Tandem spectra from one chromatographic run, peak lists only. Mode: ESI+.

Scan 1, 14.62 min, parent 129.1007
mz,rel. int.
84.0780,0.10
86.0793,0.09
87.0911,0.39
117.9759,0.20
129.1008,1.00

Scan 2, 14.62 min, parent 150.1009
mz,rel. int.
80.9492,0.06
121.0904,0.07
132.0404,0.07
134.0717,0.13
135.0620,0.04
150.1014,1.00

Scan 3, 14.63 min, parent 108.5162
mz,rel. int.
86.9482,0.54
97.0103,1.00
98.0162,0.33
100.0149,0.46
106.0108,0.37

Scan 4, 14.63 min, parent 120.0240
mz,rel. int.
94.9471,0.88
96.9934,0.91
97.0090,0.94
98.9505,0.39
109.0163,0.82
111.0176,1.00

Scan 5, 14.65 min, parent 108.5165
mz,rel. int.
87.0015,0.08
88.0037,0.10
89.9480,0.03
92.9441,0.03
96.0108,0.20
97.9501,0.07
98.0124,1.00
98.9508,0.05
100.0138,0.06
106.0154,0.11
106.0915,0.03
107.0158,0.21

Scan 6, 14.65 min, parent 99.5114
mz,rel. int.
78.9987,0.05
87.0049,0.04
88.0040,0.38
89.0022,0.05
97.0088,1.00
98.0068,0.09

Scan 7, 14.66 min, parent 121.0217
mz,rel. int.
74.9327,0.49
88.0051,0.38
88.0217,0.72
94.9471,0.29
97.0063,0.88
97.1131,0.30
97.9916,0.27
98.9492,0.28
106.0135,0.27
110.0124,0.33
112.9733,0.40
113.9604,0.24
116.9700,0.32
118.9650,1.00

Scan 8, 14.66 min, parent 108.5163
mz,rel. int.
77.9991,0.04
85.9930,0.03
87.0036,0.64
88.0057,0.07
88.0205,0.04
90.9502,0.02
96.0080,0.56
97.0188,0.04
98.0124,1.00
98.1120,0.04
105.0144,0.08
106.0076,0.04
107.0137,0.02

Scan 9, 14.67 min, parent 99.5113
mz,rel. int.
74.9365,0.02
78.9993,0.02
87.0040,0.13
87.0681,0.02
88.0031,0.22
89.0003,0.04
92.9456,0.03
96.0085,0.14
96.9102,0.02
97.0088,1.00
98.0055,0.17

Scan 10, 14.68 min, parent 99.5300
mz,rel. int.
77.9984,0.05
79.0141,0.05
87.0038,0.50
88.0032,0.39
89.0007,0.05
90.9464,0.07
95.9437,0.04
96.0091,0.56
96.9884,0.07
97.0095,1.00
98.0067,0.24

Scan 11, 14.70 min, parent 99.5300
mz,rel. int.
74.9392,0.05
79.0182,0.20
87.0031,0.90
88.0036,0.27
88.0199,0.16
90.9449,0.08
94.0007,0.04
96.0076,0.68
97.0087,1.00
97.0277,0.24
98.0052,0.17

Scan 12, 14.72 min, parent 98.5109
mz,rel. int.
77.9971,0.08
85.9754,0.02
86.0060,0.05
87.0032,1.00
87.0245,0.03
88.0013,0.03
90.0068,0.02
90.9449,0.04
95.0092,0.06
96.0081,0.75
96.1330,0.04
97.0085,0.15

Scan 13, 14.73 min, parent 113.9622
mz,rel. int.
89.9472,0.02
90.9463,0.28
92.9478,0.01
99.0050,0.02
100.1316,0.01
100.9401,0.07
102.9475,0.01
104.9500,0.01
105.9147,0.01
108.0124,0.01
108.9556,0.06
111.9680,0.01
113.9623,1.00

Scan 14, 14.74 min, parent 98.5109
mz,rel. int.
77.0012,0.02
77.9989,0.09
82.9970,0.02
86.0045,0.05
86.9759,0.02
87.0030,1.00
88.0037,0.09
90.9453,0.11
95.0112,0.03
96.0084,0.92
97.0085,0.14

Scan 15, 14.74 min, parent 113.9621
mz,rel. int.
89.9613,0.01
90.9472,0.27
90.9687,0.01
91.0021,0.02
93.0012,0.01
98.0054,0.01
99.0066,0.02
100.9431,0.05
102.9342,0.01
108.0106,0.02
108.9565,0.09
111.0173,0.01
113.9625,1.00

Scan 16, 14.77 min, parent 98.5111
mz,rel. int.
77.9981,0.09
86.0056,0.03
87.0029,0.82
87.0553,0.02
88.0063,0.03
88.0632,0.02
90.0108,0.02
90.9455,0.10
96.0082,1.00
97.0107,0.06

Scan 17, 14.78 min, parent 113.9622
mz,rel. int.
74.9801,0.01
89.9442,0.02
90.9466,0.36
91.9477,0.02
92.9499,0.02
98.9484,0.01
99.0049,0.02
100.9417,0.06
103.0016,0.01
108.0073,0.01
108.9573,0.06
113.9624,1.00

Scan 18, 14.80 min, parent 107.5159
mz,rel. int.
86.0045,1.00
87.0015,0.31
88.9520,0.19
95.0062,0.47
95.0337,0.23
96.0095,0.15
98.0122,0.30
100.0197,0.19
104.0144,0.40

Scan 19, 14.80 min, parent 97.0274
mz,rel. int.
77.9976,0.09
87.0031,1.00
88.0041,0.09
90.9484,0.06
95.0120,0.28

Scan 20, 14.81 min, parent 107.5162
mz,rel. int.
78.9909,0.23
86.0057,1.00
88.9502,0.28
95.0092,0.89
95.0264,0.34
97.0094,0.35
98.0134,0.44
99.9449,0.26
100.1086,0.13
104.0143,0.24

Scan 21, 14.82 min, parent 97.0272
mz,rel. int.
78.0002,0.10
87.0012,1.00
88.9529,0.07

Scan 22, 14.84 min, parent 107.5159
mz,rel. int.
86.0058,1.00
95.0124,0.77
97.0083,0.46
97.9531,0.51
104.0074,0.62
104.1155,0.31

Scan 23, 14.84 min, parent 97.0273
mz,rel. int.
87.0028,1.00
87.9986,0.09
89.0006,0.06
90.9435,0.06

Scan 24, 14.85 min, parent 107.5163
mz,rel. int.
86.0044,1.00
87.0044,0.22
95.0119,0.68
95.9369,0.12
98.9487,0.22
104.0154,0.24

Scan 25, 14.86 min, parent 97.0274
mz,rel. int.
77.9991,0.06
86.0053,0.18
86.9649,0.05
87.0027,1.00
88.9506,0.10
94.0093,0.03

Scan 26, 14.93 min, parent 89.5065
mz,rel. int.
77.9993,0.03
86.0063,0.05
87.0034,1.00

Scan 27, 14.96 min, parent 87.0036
mz,rel. int.
84.9590,0.31
87.0019,1.00

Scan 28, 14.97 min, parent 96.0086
mz,rel. int.
77.9991,0.06
86.0054,0.11
87.0036,1.00
90.9473,0.02
96.0085,0.63

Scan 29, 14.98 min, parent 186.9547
mz,rel. int.
114.9697,0.24
117.9780,0.17
118.9411,0.45
119.9487,0.41
123.9455,0.12
125.9879,0.12
136.9524,0.26
145.9265,0.22
153.9520,0.16
159.9808,0.21
161.9705,0.12
163.9384,0.51
179.9537,0.21
181.9506,1.00

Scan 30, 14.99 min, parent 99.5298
mz,rel. int.
74.9417,0.03
79.9926,0.02
86.0044,0.02
87.0030,1.00
87.0691,0.02
88.0040,0.05
88.0226,0.03
90.9461,0.08
95.0084,0.05
96.0089,0.48
97.0065,0.05
98.0054,0.06

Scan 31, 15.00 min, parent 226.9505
mz,rel. int.
89.9364,0.16
114.9642,0.28
118.9381,0.17
143.9643,0.15
154.9634,0.15
158.9910,0.20
163.9369,1.00
181.9488,0.42
184.9664,0.39
186.9569,0.84
202.9738,0.18
204.9689,0.49
205.9657,0.19
226.9526,0.26

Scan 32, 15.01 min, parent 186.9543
mz,rel. int.
105.9321,0.24
114.9684,0.22
116.9702,0.16
117.9800,0.27
118.9417,0.31
119.9496,0.27
128.9493,0.26
135.9419,0.19
141.9576,0.16
145.9294,0.45
146.9566,0.20
153.9537,0.28
163.9373,1.00
181.9505,0.73

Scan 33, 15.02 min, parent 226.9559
mz,rel. int.
114.9688,0.17
115.9795,0.15
128.9338,0.18
136.9507,0.13
143.9609,0.15
145.9279,0.14
156.9709,0.15
159.0404,0.12
163.9352,0.67
174.9824,0.24
179.9566,0.16
181.9497,1.00
186.9527,0.46
204.9668,0.39

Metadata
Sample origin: Citrus sinensis
MS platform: maXis 4G
Preparation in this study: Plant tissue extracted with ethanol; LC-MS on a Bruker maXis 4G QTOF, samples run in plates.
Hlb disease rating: 3.5
Genotype: rootstock: Cleopatra Mandarin
Material: Leaf
Strain: Temple
Study: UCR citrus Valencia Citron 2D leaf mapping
